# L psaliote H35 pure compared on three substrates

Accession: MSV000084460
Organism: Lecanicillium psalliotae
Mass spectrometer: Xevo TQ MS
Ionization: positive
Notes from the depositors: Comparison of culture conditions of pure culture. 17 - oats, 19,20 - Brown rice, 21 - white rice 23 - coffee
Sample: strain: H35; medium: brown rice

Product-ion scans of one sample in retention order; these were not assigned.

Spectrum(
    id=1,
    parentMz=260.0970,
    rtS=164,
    ms2=[(107.0869, 16), (182.1532, 36), (200.1657, 100), (217.0449, 23), (218.1744, 46), (228.1600, 17), (235.0579, 20), (243.0394, 88), (245.0460, 51), (246.1666, 43)]
)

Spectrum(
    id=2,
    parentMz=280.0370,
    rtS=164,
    ms2=[(147.0911, 6), (196.0381, 8), (198.9649, 5), (201.0460, 100), (202.0518, 12), (234.0600, 6), (250.1084, 16), (262.0727, 26), (264.0628, 5), (265.0523, 7)]
)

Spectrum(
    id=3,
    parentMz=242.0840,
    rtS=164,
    ms2=[(137.9830, 15), (142.0105, 26), (160.0146, 22), (172.0193, 32), (182.9922, 17), (184.0912, 37), (200.1618, 100), (202.0918, 22), (225.0842, 15), (228.0805, 27)]
)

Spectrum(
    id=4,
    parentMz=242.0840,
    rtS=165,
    ms2=[(157.0799, 28), (178.1321, 24), (196.1300, 100), (196.1418, 29), (202.0166, 17), (206.1182, 28), (214.1408, 30), (224.1148, 55), (224.1310, 34), (228.0848, 27)]
)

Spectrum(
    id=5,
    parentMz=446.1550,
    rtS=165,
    ms2=[(314.1244, 100), (315.1273, 17), (344.9695, 2)]
)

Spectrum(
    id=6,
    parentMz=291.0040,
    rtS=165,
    ms2=[(139.0389, 30), (151.0375, 18), (206.0427, 32), (207.0288, 100), (207.0655, 13), (217.0485, 56), (235.0635, 44), (245.0447, 75), (263.0548, 62), (264.0564, 14)]
)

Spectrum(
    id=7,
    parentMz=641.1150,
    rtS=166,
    ms2=[(227.0352, 14), (302.0706, 25), (549.0621, 33), (577.0669, 15), (595.0707, 14), (605.0526, 100), (606.0554, 29), (607.0472, 21), (623.0602, 37), (624.0598, 14)]
)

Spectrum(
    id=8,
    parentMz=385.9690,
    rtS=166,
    ms2=[(166.0588, 18), (184.1602, 22), (235.0544, 37), (285.0458, 100), (311.0786, 19), (324.1028, 25), (328.0433, 31), (342.0681, 23), (370.0850, 24), (370.1089, 36)]
)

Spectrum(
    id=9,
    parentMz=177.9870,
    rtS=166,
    ms2=[(110.0355, 2), (119.0360, 5), (135.0684, 10), (136.0647, 4), (137.0469, 4), (150.1289, 2), (153.0782, 12), (162.0775, 100), (163.0632, 32), (163.0827, 5)]
)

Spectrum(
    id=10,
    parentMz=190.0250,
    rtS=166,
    ms2=[(105.0664, 100), (138.0420, 50), (146.0613, 45), (147.0826, 85), (148.1050, 51), (150.0565, 68), (161.0594, 51), (161.0964, 44), (174.0555, 88), (176.0730, 64)]
)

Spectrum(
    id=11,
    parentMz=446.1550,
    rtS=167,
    ms2=[(314.1243, 100), (315.1291, 14), (316.9720, 4), (335.0338, 5), (344.9705, 14), (345.9771, 4), (362.9728, 4), (385.9933, 8), (387.0067, 3), (446.1483, 3)]
)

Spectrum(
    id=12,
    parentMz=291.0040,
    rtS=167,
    ms2=[(206.0461, 47), (207.0289, 100), (217.0488, 41), (235.0623, 35), (245.0445, 69), (247.0236, 33), (249.0414, 27), (263.0547, 92), (264.0613, 32), (291.0008, 24)]
)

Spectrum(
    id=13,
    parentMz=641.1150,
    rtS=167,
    ms2=[(521.0657, 22), (549.0626, 52), (577.0555, 33), (578.0538, 14), (589.0480, 13), (595.0655, 17), (605.0516, 100), (606.0539, 30), (607.0635, 29), (623.0632, 48)]
)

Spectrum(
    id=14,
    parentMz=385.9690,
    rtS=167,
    ms2=[(234.0467, 13), (252.9441, 24), (263.0122, 13), (304.9752, 20), (307.0601, 15), (319.0377, 14), (346.0079, 20), (347.0359, 100), (368.0987, 19), (369.0590, 13)]
)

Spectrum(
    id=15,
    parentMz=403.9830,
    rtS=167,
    ms2=[(145.0430, 8), (242.1058, 8), (272.0778, 100), (273.0779, 11), (274.1293, 67), (275.1304, 15), (306.9852, 7), (335.0331, 13), (362.9791, 7), (388.1112, 10)]
)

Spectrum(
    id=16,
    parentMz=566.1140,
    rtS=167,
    ms2=[(349.0632, 16), (454.0505, 16), (456.1240, 13), (484.0414, 24), (507.0639, 14), (509.0652, 14), (523.0881, 15), (530.1230, 100), (531.1433, 24), (532.1148, 13)]
)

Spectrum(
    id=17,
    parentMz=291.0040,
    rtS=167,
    ms2=[(139.0401, 26), (180.0890, 24), (206.0413, 24), (207.0287, 92), (207.0642, 25), (217.0509, 43), (235.0594, 54), (245.0442, 86), (249.0323, 31), (263.0558, 100)]
)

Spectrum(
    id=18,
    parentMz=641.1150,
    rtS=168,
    ms2=[(521.0602, 15), (549.0599, 55), (550.0677, 12), (577.0526, 27), (578.0605, 16), (605.0496, 100), (606.0541, 22), (623.0605, 34), (624.0618, 26), (625.0690, 12)]
)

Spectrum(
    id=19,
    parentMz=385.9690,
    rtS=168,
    ms2=[(102.0938, 17), (125.0729, 21), (167.0809, 19), (248.1302, 41), (298.1033, 20), (319.0370, 47), (342.0680, 17), (344.9703, 34), (347.0287, 100), (368.0796, 17)]
)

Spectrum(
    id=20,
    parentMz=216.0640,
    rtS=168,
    ms2=[(84.0773, 10), (96.0477, 14), (99.0441, 36), (102.0912, 24), (115.0373, 12), (136.0629, 27), (159.0654, 100), (178.0691, 11), (199.0394, 8), (216.0634, 12)]
)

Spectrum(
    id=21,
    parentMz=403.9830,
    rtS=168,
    ms2=[(70.0636, 8), (243.0967, 9), (253.1270, 8), (272.0773, 100), (272.0995, 15), (273.0790, 9), (274.1238, 23), (335.0343, 10), (363.0298, 8), (385.2042, 9)]
)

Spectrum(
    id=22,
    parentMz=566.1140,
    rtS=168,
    ms2=[(185.1258, 15), (344.9627, 13), (344.9783, 15), (435.1947, 14), (438.0266, 15), (472.1569, 14), (482.9937, 15), (526.0398, 20), (526.0601, 15), (530.1228, 100)]
)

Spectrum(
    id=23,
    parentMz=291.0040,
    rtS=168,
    ms2=[(151.0415, 52), (162.0777, 99), (222.1059, 73), (245.0489, 90), (249.0350, 100), (256.1243, 51), (263.0524, 82), (264.1577, 69), (276.1100, 57), (277.0271, 57)]
)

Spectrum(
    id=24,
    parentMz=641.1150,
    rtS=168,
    ms2=[(184.1743, 17), (227.0244, 18), (521.0601, 13), (549.0628, 75), (577.0563, 41), (605.0389, 100), (605.0631, 44), (606.0300, 15), (623.0341, 19), (623.0641, 24)]
)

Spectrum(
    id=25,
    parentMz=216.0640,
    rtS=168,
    ms2=[(84.0825, 80), (120.0438, 48), (132.0449, 100), (133.9312, 38), (142.0088, 54), (146.0571, 34), (159.0631, 60), (176.0702, 50), (201.0491, 84), (202.0466, 64)]
)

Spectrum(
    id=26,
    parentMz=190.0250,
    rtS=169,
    ms2=[(92.0227, 38), (109.0459, 43), (109.0566, 90), (110.0574, 26), (119.0394, 65), (137.0444, 100), (146.0607, 32), (163.0643, 40), (174.0480, 36), (179.0575, 37)]
)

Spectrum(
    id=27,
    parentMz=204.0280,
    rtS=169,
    ms2=[(108.0462, 9), (135.0662, 4), (154.0531, 2), (162.0771, 100), (163.0787, 7), (164.0708, 16), (165.0711, 3), (178.0488, 3), (193.0363, 11), (193.0722, 3)]
)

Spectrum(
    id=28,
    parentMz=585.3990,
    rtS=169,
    ms2=[(102.0911, 63), (123.1174, 24), (202.1072, 48), (284.1840, 100), (302.1965, 19), (385.2687, 98), (402.2095, 52), (467.3529, 26), (485.3587, 28), (486.3673, 16)]
)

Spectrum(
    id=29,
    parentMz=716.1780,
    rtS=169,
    ms2=[(162.0770, 24), (232.0267, 23), (276.0179, 100), (408.0614, 21), (565.0547, 13), (566.0541, 46), (566.0755, 13), (567.0654, 37), (583.0582, 20), (584.0703, 33)]
)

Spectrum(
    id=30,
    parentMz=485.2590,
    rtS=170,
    ms2=[(113.0597, 65), (114.0582, 29), (131.0796, 21), (225.1247, 44), (243.1377, 57), (355.1934, 100), (356.1337, 21), (467.2395, 20), (467.2650, 21), (485.2593, 33)]
)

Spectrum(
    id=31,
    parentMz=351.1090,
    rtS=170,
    ms2=[(136.0623, 7), (162.0780, 17), (180.0885, 4), (204.0880, 4), (222.0999, 100), (222.2247, 3), (223.1018, 6)]
)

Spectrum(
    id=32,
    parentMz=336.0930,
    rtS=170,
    ms2=[(204.0778, 40), (276.9625, 42), (288.1064, 33), (291.0481, 43), (296.0703, 99), (308.1158, 71), (318.1244, 34), (319.0381, 100), (320.0799, 33), (336.0943, 64)]
)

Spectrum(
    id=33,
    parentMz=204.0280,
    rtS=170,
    ms2=[(108.0441, 34), (133.0639, 9), (161.0608, 20), (162.0766, 34), (164.0706, 63), (179.0699, 7), (189.0552, 100), (190.0556, 6), (193.0376, 8), (193.0728, 7)]
)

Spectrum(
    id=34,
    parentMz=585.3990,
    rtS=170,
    ms2=[(102.0919, 31), (136.0598, 30), (202.1052, 38), (288.0789, 38), (488.1082, 39), (516.1129, 69), (517.1072, 31), (544.1055, 100), (545.0857, 32), (545.1248, 27)]
)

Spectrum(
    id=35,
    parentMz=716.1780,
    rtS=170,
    ms2=[(162.0760, 31), (250.0335, 27), (276.0143, 95), (276.0295, 27), (558.0900, 100), (567.0551, 36), (567.0845, 43), (576.1144, 46), (606.1367, 32), (700.9891, 64)]
)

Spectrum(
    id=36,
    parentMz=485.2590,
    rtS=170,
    ms2=[(113.0557, 16), (113.0646, 19), (243.1438, 40), (316.9716, 23), (344.9695, 50), (353.1333, 18), (355.1943, 100), (385.9978, 61), (467.2625, 14), (485.2567, 27)]
)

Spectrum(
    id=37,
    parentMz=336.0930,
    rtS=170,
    ms2=[(208.1327, 18), (222.0995, 100), (223.0960, 20), (247.0290, 38), (249.0451, 20), (278.0800, 16), (293.0160, 89), (295.0075, 19), (319.0380, 20), (321.0181, 20)]
)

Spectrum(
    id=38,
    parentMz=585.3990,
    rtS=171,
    ms2=[(259.0667, 46), (288.0739, 100), (412.0766, 33), (412.0947, 48), (456.0810, 33), (488.1239, 58), (516.1073, 66), (544.0997, 71), (545.1029, 37), (546.0974, 41)]
)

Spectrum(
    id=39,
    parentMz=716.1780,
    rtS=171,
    ms2=[(266.0148, 78), (276.0164, 37), (392.0893, 48), (410.0900, 42), (467.0662, 43), (508.0552, 49), (530.1191, 41), (620.0132, 44), (674.1620, 36), (700.9874, 100)]
)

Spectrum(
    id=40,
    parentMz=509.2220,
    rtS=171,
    ms2=[(175.0688, 6), (319.0363, 10), (375.0294, 37), (377.0284, 11), (396.1799, 9), (397.1617, 6), (475.0789, 7), (492.1692, 8), (493.0700, 8), (509.2148, 100)]
)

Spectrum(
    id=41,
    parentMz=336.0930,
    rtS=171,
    ms2=[(162.0775, 15), (222.0985, 100), (249.0392, 14), (251.0521, 10), (254.9959, 11), (263.1088, 15), (276.9594, 10), (277.0317, 13), (294.0327, 13), (303.1051, 10)]
)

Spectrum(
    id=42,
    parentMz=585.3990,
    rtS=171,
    ms2=[(259.0721, 29), (260.0793, 32), (288.0721, 100), (412.0831, 15), (420.1205, 14), (456.0746, 40), (489.0562, 13), (499.0456, 18), (509.1425, 22), (544.0982, 33)]
)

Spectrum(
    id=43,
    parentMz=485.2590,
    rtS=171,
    ms2=[(305.0972, 23), (344.9835, 13), (353.1367, 100), (354.1315, 31), (361.1599, 16), (379.1753, 19), (386.0017, 24), (467.1507, 49), (468.1465, 19), (471.1743, 22)]
)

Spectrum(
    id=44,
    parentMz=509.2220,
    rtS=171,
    ms2=[(201.0389, 14), (266.0098, 12), (266.0533, 11), (375.0357, 15), (390.0753, 13), (418.0522, 10), (450.0876, 14), (479.2269, 10), (492.1262, 12), (509.2175, 100)]
)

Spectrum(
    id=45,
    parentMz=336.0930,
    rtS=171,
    ms2=[(206.0797, 60), (206.9370, 48), (208.0719, 57), (222.0959, 100), (250.0461, 50), (276.9736, 59), (293.0977, 46), (308.1164, 45), (320.1136, 74), (322.1576, 85)]
)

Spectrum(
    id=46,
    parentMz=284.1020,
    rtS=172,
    ms2=[(178.1221, 61), (196.1334, 58), (198.0217, 51), (200.0354, 17), (220.1332, 73), (224.1276, 72), (238.1432, 100), (242.1388, 22), (244.0262, 51), (266.1382, 23)]
)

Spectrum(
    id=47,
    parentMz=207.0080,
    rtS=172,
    ms2=[(105.0703, 9), (133.0647, 10), (148.0739, 5), (161.0589, 20), (178.0492, 7), (189.0543, 100), (190.0570, 14), (191.0325, 4), (191.0568, 8), (193.0721, 16)]
)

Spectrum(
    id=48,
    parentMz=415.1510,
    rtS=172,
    ms2=[(106.0284, 8), (124.0385, 100), (125.0415, 8), (252.0890, 9), (270.0984, 59), (271.0983, 7), (288.1081, 48), (289.1141, 11), (397.1572, 55), (398.1628, 10)]
)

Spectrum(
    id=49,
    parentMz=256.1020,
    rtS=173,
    ms2=[(187.0603, 21), (196.1341, 56), (208.0985, 100), (212.1227, 25), (214.0645, 83), (214.1438, 25), (238.1408, 51), (240.1263, 28), (242.0981, 25), (256.1017, 23)]
)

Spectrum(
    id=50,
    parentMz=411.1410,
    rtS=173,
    ms2=[(124.0399, 62), (237.1090, 100), (270.0941, 57), (288.1076, 34), (351.1375, 56), (365.1617, 68), (370.0912, 51), (377.1168, 44), (395.1257, 31), (397.1625, 33)]
)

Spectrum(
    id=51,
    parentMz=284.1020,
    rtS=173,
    ms2=[(147.1164, 21), (182.1561, 27), (198.0206, 39), (200.0344, 13), (224.1637, 100), (228.1587, 24), (242.1738, 52), (244.0276, 27), (246.1619, 11), (270.1696, 51)]
)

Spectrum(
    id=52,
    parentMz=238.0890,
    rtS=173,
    ms2=[(152.0029, 55), (180.0678, 25), (193.0479, 30), (195.9943, 100), (196.1008, 27), (197.0409, 38), (208.0957, 46), (211.0632, 35), (221.0655, 20), (224.0908, 90)]
)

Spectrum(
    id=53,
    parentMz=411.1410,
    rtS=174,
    ms2=[(124.0392, 60), (135.0466, 23), (225.0348, 20), (238.0552, 53), (270.0966, 100), (288.1083, 37), (352.1362, 27), (368.1823, 20), (396.1427, 16), (397.1591, 55)]
)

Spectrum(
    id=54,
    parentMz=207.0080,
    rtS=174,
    ms2=[(126.0553, 15), (148.0753, 26), (154.0491, 37), (167.0584, 25), (167.9998, 46), (178.0492, 15), (178.0874, 18), (189.0550, 47), (193.0724, 38), (195.0891, 100)]
)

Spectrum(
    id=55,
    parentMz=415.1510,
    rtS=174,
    ms2=[(100.0764, 18), (124.0380, 100), (252.0833, 24), (270.0984, 73), (271.0998, 22), (288.1078, 45), (319.0428, 17), (375.0312, 13), (379.1505, 14), (397.1606, 63)]
)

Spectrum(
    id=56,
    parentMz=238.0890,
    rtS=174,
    ms2=[(152.0027, 39), (167.0718, 27), (180.0596, 24), (193.0470, 39), (195.9937, 100), (197.0399, 43), (198.0699, 74), (211.0589, 32), (219.0334, 23), (224.0910, 57)]
)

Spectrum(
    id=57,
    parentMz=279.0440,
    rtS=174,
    ms2=[(136.0814, 8), (178.0835, 12), (201.0453, 100), (202.0505, 17), (239.0445, 10), (240.0823, 25), (248.0951, 11), (260.1127, 13), (261.0607, 8), (264.0732, 9)]
)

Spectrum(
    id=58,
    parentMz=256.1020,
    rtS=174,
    ms2=[(138.0287, 55), (176.9649, 73), (198.1394, 49), (215.0461, 53), (238.1309, 52), (239.1452, 49), (240.0753, 87), (240.1214, 72), (240.1596, 65), (241.0910, 100)]
)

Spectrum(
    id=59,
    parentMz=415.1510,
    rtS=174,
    ms2=[(124.0403, 100), (270.0968, 95), (288.1028, 31), (311.1990, 20), (319.0442, 23), (321.0193, 33), (332.9664, 22), (347.0327, 22), (375.0311, 42), (397.1628, 61)]
)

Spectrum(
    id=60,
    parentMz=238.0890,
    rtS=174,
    ms2=[(152.0083, 24), (194.0442, 64), (195.9897, 43), (196.0977, 26), (197.0419, 30), (198.0701, 100), (211.0543, 26), (220.0563, 26), (220.0945, 67), (222.0792, 50)]
)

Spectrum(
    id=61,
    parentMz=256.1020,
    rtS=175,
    ms2=[(176.9652, 100), (196.1093, 18), (215.0832, 15), (217.9895, 21), (218.0131, 20), (221.0288, 17), (238.0184, 26), (238.1440, 16), (240.0809, 36), (241.0762, 19)]
)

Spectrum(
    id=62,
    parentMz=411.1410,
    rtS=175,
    ms2=[(124.0391, 65), (166.0507, 48), (199.1084, 35), (238.0561, 64), (263.1063, 85), (270.0953, 76), (282.1308, 40), (332.9751, 63), (373.0416, 52), (397.1588, 100)]
)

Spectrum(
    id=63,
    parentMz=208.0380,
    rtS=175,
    ms2=[(148.0765, 13), (154.0515, 17), (161.0597, 14), (165.0419, 24), (178.0494, 64), (189.0559, 65), (190.0965, 19), (192.0643, 16), (193.0733, 100), (195.0879, 15)]
)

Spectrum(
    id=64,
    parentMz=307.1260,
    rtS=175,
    ms2=[(102.0560, 69), (158.0789, 44), (177.0572, 33), (194.0828, 100), (207.0868, 21), (243.1678, 82), (246.0976, 31), (278.1401, 26), (280.0547, 26), (290.0703, 24)]
)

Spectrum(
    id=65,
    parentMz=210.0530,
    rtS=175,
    ms2=[(125.0509, 41), (126.0569, 38), (148.0528, 66), (171.0220, 43), (191.0341, 56), (193.0463, 45), (193.0938, 40), (194.0228, 61), (194.0794, 38), (195.0884, 100)]
)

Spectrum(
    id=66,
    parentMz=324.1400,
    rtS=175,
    ms2=[(145.0666, 12), (168.1382, 85), (191.0696, 49), (207.0899, 20), (209.0813, 41), (215.1379, 45), (288.1591, 14), (298.0921, 18), (306.1687, 100), (307.1690, 26)]
)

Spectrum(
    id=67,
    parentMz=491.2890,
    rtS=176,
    ms2=[(86.0954, 25), (166.0486, 46), (166.0596, 53), (185.1655, 51), (212.1440, 20), (242.0463, 43), (279.1176, 17), (279.1405, 100), (430.9528, 17), (444.1221, 19)]
)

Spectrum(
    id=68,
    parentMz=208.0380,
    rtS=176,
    ms2=[(133.0644, 9), (148.0766, 19), (165.0418, 20), (178.0481, 40), (189.0561, 40), (190.0563, 14), (192.0672, 22), (192.1020, 14), (193.0473, 12), (193.0737, 100)]
)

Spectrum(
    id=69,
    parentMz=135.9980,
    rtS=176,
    ms2=[(78.0353, 47), (79.0582, 36), (81.0721, 27), (91.0560, 100), (96.9572, 25), (119.0277, 56), (119.0490, 30), (119.0746, 22), (121.0907, 21), (128.9536, 25)]
)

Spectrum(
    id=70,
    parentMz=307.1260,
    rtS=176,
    ms2=[(102.0554, 43), (158.0807, 35), (177.0592, 35), (184.0423, 40), (194.0846, 66), (207.0884, 21), (224.0382, 100), (228.0307, 45), (243.1711, 98), (265.0681, 28)]
)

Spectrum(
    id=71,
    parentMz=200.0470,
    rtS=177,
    ms2=[(102.0538, 72), (116.9815, 73), (120.9739, 71), (141.0079, 53), (153.0718, 88), (160.0748, 58), (172.0683, 45), (172.0931, 62), (181.1033, 100), (181.1847, 66)]
)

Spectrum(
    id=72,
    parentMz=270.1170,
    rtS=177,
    ms2=[(184.0422, 55), (196.1352, 19), (199.0863, 48), (200.0881, 14), (212.0862, 9), (228.0329, 19), (230.0924, 8), (238.1424, 9), (254.0966, 100), (256.1570, 8)]
)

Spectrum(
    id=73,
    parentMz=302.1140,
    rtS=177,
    ms2=[(178.1224, 26), (196.1332, 36), (206.1172, 12), (220.1330, 45), (224.1282, 18), (238.1438, 100), (239.1465, 13), (242.1386, 19), (256.1541, 31), (284.1494, 38)]
)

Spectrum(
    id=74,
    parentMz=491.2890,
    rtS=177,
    ms2=[(166.0509, 57), (231.0770, 55), (256.0599, 73), (265.1183, 50), (279.1393, 90), (313.1552, 62), (331.1657, 86), (355.1669, 100), (444.1896, 46), (462.2120, 63)]
)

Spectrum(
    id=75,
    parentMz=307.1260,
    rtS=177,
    ms2=[(102.0550, 45), (146.0589, 51), (184.0400, 26), (188.0698, 100), (189.0754, 24), (194.0860, 32), (224.0349, 50), (228.0324, 38), (288.1090, 26), (307.1294, 57)]
)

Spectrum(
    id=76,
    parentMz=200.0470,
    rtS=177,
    ms2=[(83.0837, 23), (85.0295, 24), (102.0543, 100), (116.9731, 8), (154.0687, 10), (159.0212, 9), (161.0043, 10), (174.0866, 17), (182.1176, 10), (184.1329, 29)]
)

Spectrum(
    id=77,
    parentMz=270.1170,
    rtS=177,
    ms2=[(179.1025, 15), (182.1532, 20), (184.0452, 22), (196.1304, 34), (199.0909, 22), (214.1463, 14), (224.1669, 18), (229.0854, 19), (238.1418, 17), (254.0963, 100)]
)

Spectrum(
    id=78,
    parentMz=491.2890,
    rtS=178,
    ms2=[(166.0518, 34), (256.0620, 49), (274.0759, 43), (313.1581, 42), (331.1662, 100), (355.1684, 63), (373.1786, 52), (415.1878, 34), (444.1892, 56), (462.2036, 60)]
)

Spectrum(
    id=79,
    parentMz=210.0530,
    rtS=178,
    ms2=[(114.0496, 18), (167.0210, 15), (168.8110, 10), (171.0204, 8), (192.0649, 100), (192.1114, 8), (193.0048, 9), (193.0487, 8), (193.0667, 14), (194.0776, 20)]
)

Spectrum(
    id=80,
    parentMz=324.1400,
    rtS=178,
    ms2=[(96.0451, 40), (164.1063, 56), (220.0949, 50), (229.1513, 62), (229.1635, 65), (263.0217, 58), (274.1399, 40), (292.1596, 40), (310.1621, 41), (324.1353, 100)]
)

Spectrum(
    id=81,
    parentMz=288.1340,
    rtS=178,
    ms2=[(147.1181, 12), (182.1525, 36), (200.1643, 19), (210.1488, 24), (224.1645, 100), (225.1703, 17), (228.1592, 38), (242.1757, 41), (246.1701, 14), (270.1696, 65)]
)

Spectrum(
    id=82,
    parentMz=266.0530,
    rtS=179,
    ms2=[(180.1018, 3), (248.0916, 100), (249.0946, 14), (250.0970, 2)]
)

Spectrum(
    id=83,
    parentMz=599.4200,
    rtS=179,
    ms2=[(159.0664, 19), (184.1697, 40), (202.1043, 13), (216.1225, 100), (217.1254, 15), (242.1366, 11), (298.2005, 20), (302.1966, 28), (499.3030, 50), (500.3057, 16)]
)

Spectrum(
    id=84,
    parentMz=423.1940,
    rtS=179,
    ms2=[(120.0810, 11), (204.1214, 17), (250.1059, 23), (266.0999, 9), (278.1016, 29), (292.1161, 23), (391.1852, 100), (392.1872, 22), (405.1986, 52), (406.2021, 10)]
)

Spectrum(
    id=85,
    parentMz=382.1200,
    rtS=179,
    ms2=[(180.0661, 52), (181.0656, 26), (268.0838, 61), (270.0974, 43), (297.0863, 27), (337.0740, 100), (340.1374, 39), (343.0917, 29), (344.1202, 26), (364.1314, 81)]
)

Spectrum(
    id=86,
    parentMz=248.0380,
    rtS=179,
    ms2=[(166.9657, 59), (171.0826, 50), (173.0997, 54), (178.0834, 42), (202.1075, 49), (206.0351, 51), (209.0046, 45), (220.0939, 43), (232.0986, 100), (234.0795, 64)]
)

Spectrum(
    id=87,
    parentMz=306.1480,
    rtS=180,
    ms2=[(136.0575, 54), (182.1534, 50), (224.1639, 56), (228.1605, 40), (270.1664, 47), (277.0618, 50), (287.1260, 43), (288.1768, 90), (289.0781, 43), (306.1444, 100)]
)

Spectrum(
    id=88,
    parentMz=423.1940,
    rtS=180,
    ms2=[(250.1063, 11), (278.1047, 10), (280.1174, 8), (292.1129, 8), (363.1898, 7), (391.1849, 100), (392.1890, 26), (405.1197, 13), (405.1682, 7), (405.2008, 30)]
)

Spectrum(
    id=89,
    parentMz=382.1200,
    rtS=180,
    ms2=[(190.1085, 2), (203.0794, 5), (275.1035, 2), (275.1184, 5), (282.0913, 4), (282.1031, 3), (325.1042, 19), (326.1107, 6), (343.1152, 100), (344.1166, 16)]
)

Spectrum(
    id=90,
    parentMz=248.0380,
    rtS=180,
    ms2=[(154.0824, 39), (158.0644, 51), (163.0741, 39), (165.0564, 77), (191.0355, 41), (191.0668, 44), (192.0625, 100), (205.0530, 33), (206.1163, 32), (219.0599, 42)]
)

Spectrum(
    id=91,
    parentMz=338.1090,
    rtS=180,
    ms2=[(123.0607, 55), (180.0662, 77), (230.0824, 63), (255.0877, 52), (279.1213, 53), (295.1577, 90), (300.0888, 86), (311.1512, 100), (320.1063, 70), (322.1850, 95)]
)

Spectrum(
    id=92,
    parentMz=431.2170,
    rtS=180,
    ms2=[(161.1331, 70), (167.0699, 58), (243.0965, 75), (245.1146, 64), (250.1022, 60), (256.0786, 72), (321.0186, 100), (333.0891, 57), (387.2067, 74), (388.0712, 65)]
)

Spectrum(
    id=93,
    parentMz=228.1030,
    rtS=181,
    ms2=[(182.0314, 20), (182.0811, 27), (182.1553, 20), (183.0877, 18), (184.0536, 17), (193.0444, 25), (194.0750, 24), (209.1007, 100), (211.0870, 57), (228.1009, 22)]
)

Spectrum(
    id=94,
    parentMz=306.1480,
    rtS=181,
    ms2=[(164.0603, 98), (203.0141, 84), (242.0900, 90), (242.1760, 71), (243.0343, 100), (273.1196, 96), (274.1475, 55), (289.1841, 56), (290.0678, 70), (290.1050, 74)]
)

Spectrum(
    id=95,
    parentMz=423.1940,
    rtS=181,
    ms2=[(250.1089, 15), (264.1252, 24), (278.0997, 17), (290.1556, 18), (292.1164, 34), (391.1882, 100), (392.1830, 16), (392.2026, 15), (405.1988, 75), (406.1256, 13)]
)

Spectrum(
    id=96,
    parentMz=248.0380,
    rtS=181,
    ms2=[(151.0463, 55), (170.1174, 93), (188.1264, 100), (188.1375, 55), (191.0721, 56), (192.0675, 46), (206.1212, 50), (207.0261, 87), (209.0006, 56), (234.0413, 55)]
)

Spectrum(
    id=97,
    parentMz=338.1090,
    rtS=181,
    ms2=[(122.0731, 54), (164.0920, 46), (203.0737, 30), (262.0435, 31), (292.1174, 31), (294.1319, 40), (311.1487, 100), (322.1636, 37), (323.1576, 32), (324.1406, 34)]
)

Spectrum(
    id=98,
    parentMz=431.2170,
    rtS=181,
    ms2=[(123.0233, 33), (242.0994, 39), (304.1257, 61), (321.0151, 38), (343.1781, 35), (387.2076, 100), (395.1299, 41), (398.1291, 40), (413.1650, 68), (414.1747, 50)]
)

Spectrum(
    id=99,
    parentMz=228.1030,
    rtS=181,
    ms2=[(84.0440, 19), (152.1084, 22), (157.0702, 7), (170.1165, 100), (171.1192, 7), (204.0892, 15), (209.0991, 11), (210.1046, 7), (211.0846, 10), (212.1296, 8)]
)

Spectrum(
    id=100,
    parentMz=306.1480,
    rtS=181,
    ms2=[(161.1337, 44), (191.0811, 55), (203.0974, 44), (210.0468, 62), (242.0904, 57), (252.1697, 47), (265.0302, 61), (274.1424, 100), (276.0879, 62), (277.1073, 43)]
)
